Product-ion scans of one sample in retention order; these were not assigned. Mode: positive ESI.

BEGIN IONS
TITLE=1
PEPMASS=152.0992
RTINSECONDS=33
89.058 999
90.060 176
107.068 202
110.003 55
119.016 147
126.971 118
133.084 251
134.086 78
146.995 59
152.096 91
END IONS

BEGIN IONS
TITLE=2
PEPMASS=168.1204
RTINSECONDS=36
84.954 102
89.058 275
107.084 28
133.077 48
145.010 24
150.819 39
151.094 999
156.051 22
END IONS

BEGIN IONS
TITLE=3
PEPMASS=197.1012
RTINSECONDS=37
83.046 181
96.042 999
99.078 156
101.059 277
126.960 108
133.072 138
135.090 120
137.080 114
155.977 174
END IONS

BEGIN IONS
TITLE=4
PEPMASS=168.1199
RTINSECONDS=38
84.959 110
88.051 22
89.059 170
107.067 21
125.982 25
133.087 43
143.995 23
151.095 999
END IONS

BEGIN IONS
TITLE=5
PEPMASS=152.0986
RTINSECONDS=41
89.058 999
90.060 97
107.069 56
116.036 69
133.086 61
142.974 71
152.097 191
END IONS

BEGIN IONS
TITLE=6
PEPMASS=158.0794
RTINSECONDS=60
84.044 55
106.984 50
112.074 131
116.967 68
125.001 103
128.951 93
146.957 45
158.080 999
END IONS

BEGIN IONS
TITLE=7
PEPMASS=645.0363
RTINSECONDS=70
404.081 821
416.985 892
425.031 928
450.527 678
455.974 999
472.161 571
480.143 642
481.413 713
506.909 606
542.815 642
557.962 785
604.991 821
607.672 678
608.022 963
610.897 856
626.808 785
632.800 642
END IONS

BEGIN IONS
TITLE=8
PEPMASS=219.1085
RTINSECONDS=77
120.077 179
128.028 262
133.007 122
186.924 173
217.101 999
219.108 563
END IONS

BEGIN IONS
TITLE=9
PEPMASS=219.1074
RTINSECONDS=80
130.995 118
150.952 113
172.016 80
176.929 99
196.926 146
203.913 151
217.102 999
219.105 410
END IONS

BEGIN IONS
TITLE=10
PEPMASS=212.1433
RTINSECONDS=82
89.058 162
105.043 39
125.980 37
133.084 162
140.998 35
151.094 72
152.069 33
165.097 51
177.115 72
185.097 49
194.946 43
195.119 999
196.103 51
END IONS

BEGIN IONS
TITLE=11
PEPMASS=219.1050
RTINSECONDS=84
95.010 132
131.968 148
193.055 137
210.069 95
217.048 148
217.103 598
219.107 999
END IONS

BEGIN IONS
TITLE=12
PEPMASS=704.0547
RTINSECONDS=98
80.947 110
261.923 79
314.804 103
350.875 62
413.102 62
419.944 138
421.952 86
422.814 62
462.886 72
572.088 96
617.934 100
643.916 59
644.008 999
645.016 169
655.083 69
END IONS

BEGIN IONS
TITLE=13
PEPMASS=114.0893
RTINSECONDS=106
90.944 12
114.089 999
END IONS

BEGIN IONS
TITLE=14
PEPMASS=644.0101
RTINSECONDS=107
188.939 54
249.095 66
261.050 57
344.990 54
349.998 57
359.034 63
389.974 69
427.009 51
443.977 87
501.014 84
548.084 54
548.881 60
550.952 66
583.545 81
585.182 57
624.115 87
641.502 69
644.013 999
END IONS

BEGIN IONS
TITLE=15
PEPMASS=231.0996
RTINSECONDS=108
84.046 71
85.093 41
100.076 58
109.096 60
138.068 45
138.090 298
156.103 54
162.996 47
166.086 69
168.034 54
168.069 96
184.094 999
200.089 47
211.801 36
212.091 487
212.192 62
213.095 133
215.094 54
216.104 66
END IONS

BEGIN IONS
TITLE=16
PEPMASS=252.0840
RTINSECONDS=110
115.956 97
121.098 73
146.992 86
167.082 121
170.043 80
173.064 76
182.098 90
192.941 76
203.082 76
232.062 83
232.985 100
234.075 73
234.920 66
237.132 73
252.082 999
END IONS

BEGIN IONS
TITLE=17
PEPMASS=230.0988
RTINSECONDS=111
100.072 34
101.065 41
138.090 261
149.111 41
166.067 23
166.086 137
167.064 23
167.092 60
168.063 33
181.951 40
184.096 649
187.994 40
212.036 40
212.090 999
213.094 51
END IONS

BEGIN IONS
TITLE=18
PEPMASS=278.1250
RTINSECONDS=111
115.034 66
179.079 113
190.089 53
251.081 116
254.053 81
259.115 999
260.123 147
261.119 53
261.923 72
267.882 66
273.018 69
278.128 304
END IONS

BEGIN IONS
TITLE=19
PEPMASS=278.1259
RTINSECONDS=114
91.051 81
114.054 63
116.984 81
156.094 88
178.026 56
190.045 72
199.060 53
214.107 138
231.048 75
232.080 110
249.985 81
253.003 91
259.114 999
259.163 50
260.117 113
261.910 66
278.128 492
END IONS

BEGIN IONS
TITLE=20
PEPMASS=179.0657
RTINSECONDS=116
91.053 327
119.047 999
127.977 115
151.029 173
END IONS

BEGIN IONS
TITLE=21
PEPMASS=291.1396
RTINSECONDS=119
97.097 56
101.058 81
123.081 91
154.933 75
166.101 97
170.074 119
184.101 106
191.928 112
193.038 78
198.114 119
202.934 91
227.202 72
231.089 91
249.119 91
275.109 75
289.170 272
291.138 999
END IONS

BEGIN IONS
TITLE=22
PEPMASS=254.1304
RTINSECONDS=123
85.025 31
88.041 22
89.037 20
89.059 385
103.037 250
121.083 186
123.087 24
126.959 30
131.065 44
133.084 327
149.132 25
177.113 28
181.037 29
191.093 29
195.121 56
207.063 26
207.121 106
210.043 22
213.093 22
231.930 44
235.116 51
237.100 22
237.160 23
239.107 23
239.148 999
241.013 21
END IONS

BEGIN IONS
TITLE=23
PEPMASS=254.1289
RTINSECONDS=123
87.042 64
89.057 320
103.036 183
103.073 23
121.085 62
131.069 89
133.084 315
151.097 50
177.109 62
195.123 44
207.119 175
235.119 32
239.147 999
END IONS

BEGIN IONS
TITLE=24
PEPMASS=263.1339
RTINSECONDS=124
145.073 20
174.992 21
261.129 999
263.135 351
END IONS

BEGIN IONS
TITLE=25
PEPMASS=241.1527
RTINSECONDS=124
88.047 76
89.058 999
90.061 647
91.065 121
108.076 72
133.084 671
134.086 668
135.094 121
151.096 155
152.096 69
160.032 110
162.085 62
177.105 65
181.058 96
193.041 79
194.996 110
200.018 93
214.052 83
216.990 72
217.064 114
239.156 138
241.153 262
END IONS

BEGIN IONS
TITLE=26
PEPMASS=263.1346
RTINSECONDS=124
261.129 999
263.134 306
END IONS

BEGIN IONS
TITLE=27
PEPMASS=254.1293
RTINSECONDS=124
87.041 46
89.059 275
103.037 207
121.084 117
122.087 25
131.067 47
132.069 20
133.083 447
147.065 52
151.097 40
177.111 115
195.121 44
207.120 163
208.119 39
235.113 50
237.070 20
239.146 999
END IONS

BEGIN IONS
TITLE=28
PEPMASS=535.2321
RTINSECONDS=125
165.035 49
190.082 56
195.055 54
217.038 79
230.054 74
261.131 204
276.006 61
277.093 74
280.991 59
297.090 999
298.093 279
300.098 66
344.183 215
362.993 66
375.416 69
379.197 61
391.053 69
416.999 72
419.155 74
432.038 69
433.107 51
437.109 79
445.195 59
455.087 66
497.076 46
END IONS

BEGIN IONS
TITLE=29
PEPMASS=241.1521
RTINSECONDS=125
84.955 66
89.058 999
90.061 604
91.058 70
133.054 43
133.083 450
134.088 268
134.942 89
135.091 39
151.094 120
152.095 79
161.090 52
172.941 64
177.115 59
178.111 64
179.114 89
195.106 59
195.128 73
195.967 45
208.117 64
223.121 57
225.997 86
235.121 52
239.146 159
END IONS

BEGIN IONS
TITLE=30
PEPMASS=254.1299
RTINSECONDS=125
87.042 28
89.058 269
103.038 186
119.067 24
121.084 75
131.069 134
133.084 355
151.094 45
154.048 29
177.112 83
195.119 45
207.121 94
235.115 70
239.147 999
END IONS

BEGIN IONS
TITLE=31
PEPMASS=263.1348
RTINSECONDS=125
163.078 21
261.130 999
263.133 225
END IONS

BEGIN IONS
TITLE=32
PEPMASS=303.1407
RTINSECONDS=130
84.959 96
135.074 65
147.142 53
156.101 65
158.114 62
160.077 124
160.101 93
185.127 82
196.100 62
197.131 59
211.023 59
213.097 59
218.995 51
222.106 62
230.998 101
235.996 79
244.908 68
249.074 59
251.066 84
255.025 65
267.115 93
284.223 87
285.111 84
286.109 51
301.212 62
303.138 999
END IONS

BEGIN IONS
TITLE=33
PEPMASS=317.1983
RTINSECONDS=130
87.042 999
88.045 49
89.058 130
96.052 35
113.053 27
131.068 125
133.078 30
139.068 30
154.087 31
157.081 61
160.102 28
175.095 702
176.093 50
177.118 45
191.097 32
195.120 36
213.012 29
219.121 49
225.112 44
245.133 31
246.146 41
263.066 29
263.147 765
264.150 123
281.157 96
283.155 30
298.184 71
315.193 50
END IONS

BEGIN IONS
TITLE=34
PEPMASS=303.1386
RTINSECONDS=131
113.057 52
120.083 107
151.037 58
151.060 113
202.866 58
203.104 76
232.059 61
238.878 55
244.945 70
248.107 82
253.286 91
257.988 61
268.043 55
269.002 88
276.117 97
281.079 110
284.174 82
292.808 100
300.999 88
301.099 85
303.139 999
END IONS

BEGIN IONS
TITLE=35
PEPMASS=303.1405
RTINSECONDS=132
81.065 43
156.077 47
164.076 63
173.081 53
176.958 61
178.931 59
184.072 37
184.906 47
197.081 57
213.019 51
215.120 51
218.088 41
222.117 35
223.050 55
245.127 49
255.106 81
259.050 35
275.052 47
279.108 49
285.279 57
301.122 65
301.176 95
303.141 999
END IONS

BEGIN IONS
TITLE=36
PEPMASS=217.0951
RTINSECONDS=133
141.093 49
144.079 999
171.093 77
174.997 83
177.932 80
180.912 80
200.090 98
214.091 104
END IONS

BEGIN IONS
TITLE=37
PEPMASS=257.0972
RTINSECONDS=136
133.084 36
135.111 59
150.939 75
153.998 71
159.070 39
171.001 59
187.922 57
191.114 46
210.991 59
232.924 57
238.008 46
239.145 102
254.780 48
257.096 999
END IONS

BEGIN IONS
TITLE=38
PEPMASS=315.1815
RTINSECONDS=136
87.043 226
89.058 444
103.038 875
133.083 446
147.067 257
151.091 61
163.098 126
164.100 94
175.096 152
176.093 61
177.113 111
184.030 65
191.089 368
196.096 65
221.139 74
226.113 67
239.151 348
240.060 89
243.029 65
263.145 196
279.143 999
280.140 133
284.130 94
296.972 63
297.152 614
298.178 94
299.048 68
313.197 70
END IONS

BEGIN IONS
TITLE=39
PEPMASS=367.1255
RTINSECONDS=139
124.990 55
144.100 67
164.076 73
181.096 53
185.937 41
189.041 122
207.055 124
233.064 89
234.085 65
238.992 53
244.133 47
251.074 140
269.100 61
277.090 205
294.902 43
300.864 59
301.074 45
307.037 51
319.106 53
319.914 45
321.120 999
322.119 71
323.045 83
324.199 45
324.949 47
338.971 57
347.169 211
365.173 399
END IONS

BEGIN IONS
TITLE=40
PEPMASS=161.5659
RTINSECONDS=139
82.015 133
87.044 104
97.987 148
104.021 119
117.040 336
118.999 163
122.042 104
126.037 232
126.067 94
126.111 109
127.033 168
135.044 129
136.954 178
139.048 989
145.014 336
145.062 109
148.054 999
END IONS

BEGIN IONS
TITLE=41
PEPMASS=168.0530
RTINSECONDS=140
84.958 60
110.942 68
110.963 62
121.065 54
125.985 41
126.041 190
141.030 60
144.998 68
148.054 60
151.072 70
155.041 62
168.052 999
END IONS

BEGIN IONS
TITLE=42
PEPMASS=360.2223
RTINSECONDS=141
86.095 52
87.043 576
89.059 69
113.059 46
131.069 248
132.068 42
133.085 135
139.177 45
157.065 44
157.092 44
172.132 46
175.088 130
177.115 44
178.113 45
201.120 49
219.122 310
220.124 192
241.086 41
289.161 69
307.108 49
307.171 999
308.173 185
315.118 44
320.891 41
325.180 99
328.217 42
342.208 51
342.229 44
END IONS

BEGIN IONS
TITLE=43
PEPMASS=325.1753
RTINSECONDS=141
87.045 34
101.060 79
132.970 37
145.076 27
146.094 35
147.061 31
164.083 31
179.123 44
181.095 37
183.101 30
189.090 32
196.078 37
206.091 35
207.110 365
208.112 84
209.996 28
215.175 28
217.098 31
223.100 67
223.994 28
225.117 37
243.012 41
254.093 44
264.118 39
277.063 43
300.052 70
310.127 34
325.171 999
END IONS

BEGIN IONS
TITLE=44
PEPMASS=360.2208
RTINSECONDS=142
85.067 64
87.042 529
89.052 66
125.094 66
131.066 312
134.086 68
149.031 98
151.090 62
177.121 105
197.026 68
201.108 64
214.090 70
219.119 363
220.124 96
221.136 62
271.139 62
307.176 999
308.169 77
309.181 171
323.171 83
325.187 98
337.038 70
337.175 107
341.122 100
342.208 66
358.065 75
358.125 81
358.204 96
END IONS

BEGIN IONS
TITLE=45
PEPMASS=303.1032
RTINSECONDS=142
87.044 44
124.051 35
132.100 41
137.850 37
139.003 26
145.088 47
158.081 35
162.869 28
165.067 34
175.105 26
184.075 35
212.910 25
212.946 29
231.080 25
237.820 26
243.216 31
259.070 54
285.082 38
287.174 38
291.153 39
299.066 28
301.118 61
301.205 26
303.102 999
END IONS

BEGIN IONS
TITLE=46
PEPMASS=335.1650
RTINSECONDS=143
93.066 47
101.058 34
118.062 39
123.041 30
154.091 38
160.054 46
199.097 105
205.087 38
206.920 32
221.150 63
224.104 28
230.124 27
241.943 32
255.136 35
257.164 30
259.008 55
274.154 45
276.133 28
301.120 27
303.076 30
303.139 472
304.139 30
305.145 66
306.139 31
316.123 47
331.207 36
333.119 157
335.164 999
END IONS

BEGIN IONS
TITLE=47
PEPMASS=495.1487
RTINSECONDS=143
125.093 54
127.927 66
151.004 57
196.032 75
200.089 48
216.114 54
239.084 54
259.083 77
261.131 61
281.081 52
324.062 66
341.057 50
343.124 66
345.051 61
375.197 152
376.195 77
380.059 57
383.021 64
400.000 79
402.079 50
406.099 48
414.480 59
417.211 64
429.018 66
433.222 57
459.170 50
474.174 52
495.146 999
END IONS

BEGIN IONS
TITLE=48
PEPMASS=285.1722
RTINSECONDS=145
83.053 42
89.058 272
95.045 38
133.084 336
161.078 56
164.163 57
170.100 28
177.118 32
178.112 29
185.088 28
194.041 30
195.121 68
207.102 28
239.148 999
240.151 24
241.153 60
249.134 27
267.142 490
268.148 58
269.141 21
270.102 24
283.154 34
285.174 22
END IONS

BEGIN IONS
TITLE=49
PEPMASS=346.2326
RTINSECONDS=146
89.058 399
90.060 21
133.084 451
134.088 41
177.110 180
178.112 22
221.137 40
239.147 30
283.172 43
327.200 999
328.202 260
329.204 68
344.226 55
END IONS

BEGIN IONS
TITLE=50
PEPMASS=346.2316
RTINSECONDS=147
89.058 280
133.084 341
134.088 45
177.110 142
221.136 44
239.147 27
283.172 35
327.200 999
328.204 258
329.204 44
344.226 73
END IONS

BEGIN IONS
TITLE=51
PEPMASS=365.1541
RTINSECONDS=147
305.155 59
319.144 25
363.160 999
365.157 492
END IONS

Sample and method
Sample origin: Homo sapiens
MS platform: maXis
Study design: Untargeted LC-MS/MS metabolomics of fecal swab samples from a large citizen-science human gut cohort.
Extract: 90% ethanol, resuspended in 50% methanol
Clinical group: unhealthy (not otherwise specified)
Material: feces
Project: AmericanGut3K dataset
